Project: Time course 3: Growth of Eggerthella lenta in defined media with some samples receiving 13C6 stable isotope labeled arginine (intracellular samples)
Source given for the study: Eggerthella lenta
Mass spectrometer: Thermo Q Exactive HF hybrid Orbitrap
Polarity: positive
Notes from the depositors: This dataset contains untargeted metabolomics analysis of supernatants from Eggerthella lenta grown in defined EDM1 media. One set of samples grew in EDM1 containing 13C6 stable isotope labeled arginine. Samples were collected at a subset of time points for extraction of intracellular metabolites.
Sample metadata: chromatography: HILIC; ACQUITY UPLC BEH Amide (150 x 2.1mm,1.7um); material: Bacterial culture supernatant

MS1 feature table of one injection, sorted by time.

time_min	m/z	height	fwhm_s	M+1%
2.09	99.0554	6.7e4	8	-
2.09	197.9800	6.1e4	14	-
2.09	130.0500	4.3e4	3	-
2.09	187.0168	3.9e4	6	-
2.09	218.0910	3.8e4	5	-
2.09	139.9667	3.7e4	7	-
2.09	137.9644	2.8e4	8	-
2.10	299.9129	3.1e5	16	-
2.10	158.9489	2.3e5	10	-
2.10	214.9720	2.0e5	8	-
2.10	213.2131	2.0e5	5	-
2.10	139.9988	1.3e5	8	-
2.10	196.1194	6.8e4	39	-
2.10	404.8164	6.7e4	11	-
2.10	258.8862	6.6e4	14	-
2.10	223.0543	4.7e4	12	-
2.10	151.0966	4.6e4	13	-
2.10	119.0715	4.4e4	25	-
2.10	394.3525	3.7e4	2	-
2.10	89.1074	3.6e4	11	-
2.10	183.0077	3.4e4	8	-
2.10	93.0404	3.1e4	7	-
2.10	196.1553	9.0e4	8	-
2.10	176.9597	5.8e4	10	-
2.10	214.0456	4.9e4	9	-
2.12	302.2692	9.9e4	5	-
2.12	161.9734	4.2e4	17	-
2.14	198.1768	2.9e5	23	-
2.14	144.9769	9.9e4	6	-
2.14	214.1231	8.4e4	8	-
2.14	180.1498	8.1e4	29	-
2.14	134.0813	4.2e4	4	-
2.14	273.2536	3.2e4	6	-
2.15	198.1956	8.7e4	7	-
2.15	99.9481	5.7e4	12	-
2.15	277.8602	5.6e4	19	-
2.15	314.0144	4.2e4	10	-
2.15	144.9932	3.7e4	8	-
2.15	109.0761	2.8e4	4	-
2.16	196.1593	2.4e5	28	-
2.16	183.0302	7.2e4	39	-
2.16	343.2118	4.4e4	12	-
2.16	71.9721	4.3e4	13	-
2.16	156.1497	4.3e4	23	-
2.16	184.1336	3.9e4	25	-
2.16	141.9719	3.8e4	5	-
2.16	214.0169	3.1e4	4	-
2.16	100.9320	3.1e5	31	-
2.16	141.9527	2.8e5	27	-
2.16	208.1809	2.5e5	55	-
2.16	274.2742	2.0e5	5	-
2.16	144.9756	1.2e5	14	-
2.16	182.9727	8.7e4	16	-
2.16	241.2280	5.9e4	2	-
2.16	234.1152	5.8e4	29	-
2.16	198.1598	5.8e4	24	-
2.16	357.8239	5.7e4	8	-
2.16	438.3792	4.5e4	18	-
2.16	432.2384	4.4e4	29	-
2.16	179.0642	4.3e4	20	-
2.16	127.1230	4.2e4	4	-
2.16	237.2321	4.2e4	6	-
2.16	114.9352	4.0e4	5	-
2.16	337.1212	3.6e4	25	-
2.16	342.9250	3.5e4	2	-
2.16	168.9197	3.4e4	7	-
2.16	90.0914	3.2e4	9	-
2.17	99.0137	5.8e4	5	-
2.17	193.1423	5.6e4	7	-
2.17	212.1649	4.3e4	12	-
2.17	196.1442	4.1e4	10	-
2.18	190.1230	6.3e4	143	-
2.18	97.9325	3.3e4	9	-
2.18	505.7499	3.2e4	4	-
2.18	156.1384	2.9e4	4	-
2.19	141.9670	1.4e5	13	-
2.19	90.5071	4.4e4	10	-
2.19	302.9160	4.3e4	6	-
2.19	80.0496	3.4e4	27	-
2.20	109.0225	5.2e4	23	-
2.20	194.1181	4.6e4	14	-
2.20	200.1848	3.3e4	4	-
2.20	145.1335	2.7e4	5	-
2.21	143.1180	5.9e4	67	-
2.21	137.9985	3.7e4	5	-
2.21	371.3160	3.0e4	3	-
2.25	198.1775	2.6e5	5	-
2.25	316.3211	1.3e5	2	-
2.25	140.9668	6.9e4	12	-
2.25	230.2475	5.7e4	12	-
2.25	214.2044	5.6e4	20	-
2.25	214.2104	4.4e4	5	-
2.25	304.9018	3.8e4	17	-
2.25	119.0713	3.4e4	33	-
2.25	127.1229	2.8e4	4	-
2.26	215.1037	1.0e5	15	-
2.26	214.1292	6.2e4	4	-
2.26	99.9685	5.8e4	5	-
2.26	77.9988	4.5e4	13	-
2.26	198.2365	3.5e4	10	-
2.26	300.2020	3.5e4	5	-
2.28	141.9910	6.4e4	6	-
2.28	76.0394	6.0e4	9	-
2.28	313.1435	4.9e4	33	-
2.28	176.1438	4.4e4	35	-
2.28	119.9753	4.4e4	5	-
2.28	246.2426	3.9e4	6	-
2.28	197.9799	3.6e4	5	-
2.28	146.0965	3.5e4	19	-
2.28	148.0983	3.4e4	10	-
2.28	152.0474	3.3e4	4	-
2.29	197.1677	1.1e5	28	-
2.29	232.1133	5.0e4	5	-
2.29	170.1541	3.2e4	8	-
2.30	99.0137	8.6e4	8	-
2.30	214.0497	4.1e4	5	-
2.31	183.9849	1.6e5	26	-
2.31	214.1225	6.3e4	6	-
2.31	217.0979	6.1e4	27	-
2.31	137.1075	5.3e4	48	-
2.31	536.7276	5.0e4	7	-
2.31	286.2740	4.1e4	6	-
2.31	182.1538	4.0e4	8	-
2.32	115.9642	1.3e5	53	-
2.32	221.9937	5.7e4	40	-
2.32	219.0482	5.1e4	33	-
2.32	213.8672	4.7e4	6	-
2.32	104.9590	4.4e4	38	-
2.32	213.9684	4.2e4	7	-
2.32	114.9352	3.7e4	17	-
2.32	73.0890	3.4e4	3	-
2.32	122.9640	3.1e4	7	-
2.33	99.9693	6.0e4	7	-
2.33	245.2666	4.1e4	9	-
2.33	394.3526	4.0e4	6	-
2.33	187.0167	4.0e4	3	-
2.33	142.9853	3.4e4	7	-
2.33	218.0843	3.2e4	3	-
2.33	494.8121	3.2e4	6	-
2.33	201.8654	2.7e4	9	-
2.33	196.1827	1.7e5	5	-
2.33	214.1158	1.5e5	3	-
2.33	214.0603	1.3e5	14	-
2.33	141.9673	1.0e5	19	-
2.33	174.1279	8.8e4	172	-
2.33	144.9767	7.7e4	6	-
2.33	355.8767	6.2e4	77	-
2.33	140.9668	6.0e4	7	-
2.33	237.2320	5.6e4	10	-
2.33	139.9926	4.3e4	8	-
2.33	357.8239	4.0e4	9	-
2.33	156.1498	3.9e4	18	-
2.33	193.1055	3.1e4	3	-
2.34	214.1473	3.0e5	16	-
2.34	198.1775	2.5e5	5	-
2.34	142.0039	1.9e5	18	-
2.34	144.9755	1.0e5	11	-
2.34	141.9891	7.9e4	12	-
2.34	196.1523	7.3e4	10	-
2.34	141.9479	6.7e4	29	-
2.34	215.1087	5.3e4	6	-
2.34	227.2197	4.9e4	5	-
2.34	109.0761	4.3e4	9	-
2.34	183.0039	4.3e4	4	-
2.34	213.9741	4.2e4	25	-
2.34	212.1648	4.2e4	9	-
2.34	89.1073	3.3e4	16	-
2.34	145.9894	2.7e4	3	-
2.35	214.1122	2.1e5	4	-
2.35	214.0637	1.1e5	10	-
2.35	214.1193	9.6e4	12	-
2.35	78.0422	5.4e4	38	-
2.35	168.9197	4.2e4	41	-
2.35	153.1387	3.0e4	6	-
2.35	178.9905	3.0e4	6	-
2.36	218.0910	4.9e4	20	-
2.36	89.0791	3.4e4	9	-
2.37	167.0896	4.4e4	23	-
2.37	142.4351	4.0e4	4	-
2.37	196.9432	3.9e4	5	-
2.37	90.0915	3.0e4	5	-
2.37	127.1231	3.0e4	5	-
2.37	320.8840	2.7e4	5	-
2.38	214.0298	2.2e5	8	-
2.38	182.9383	5.3e4	14	-
2.38	106.0498	3.2e4	7	-
2.39	181.1335	5.5e4	63	-
2.39	111.0554	4.2e4	14	-
2.40	214.1500	1.8e5	3	-
2.40	74.0847	7.3e4	23	-
2.40	196.1175	5.7e4	12	-
2.40	198.1340	3.1e4	5	-
2.42	214.0604	6.3e4	3	-
2.42	178.0353	4.4e4	10	-
2.43	117.1104	4.5e4	9	-
2.43	117.0740	4.0e4	47	-
2.43	152.0474	3.7e4	4	-
2.43	110.0602	3.6e4	20	-
2.44	215.1053	1.0e5	12	-
2.44	187.9812	4.5e4	9	-
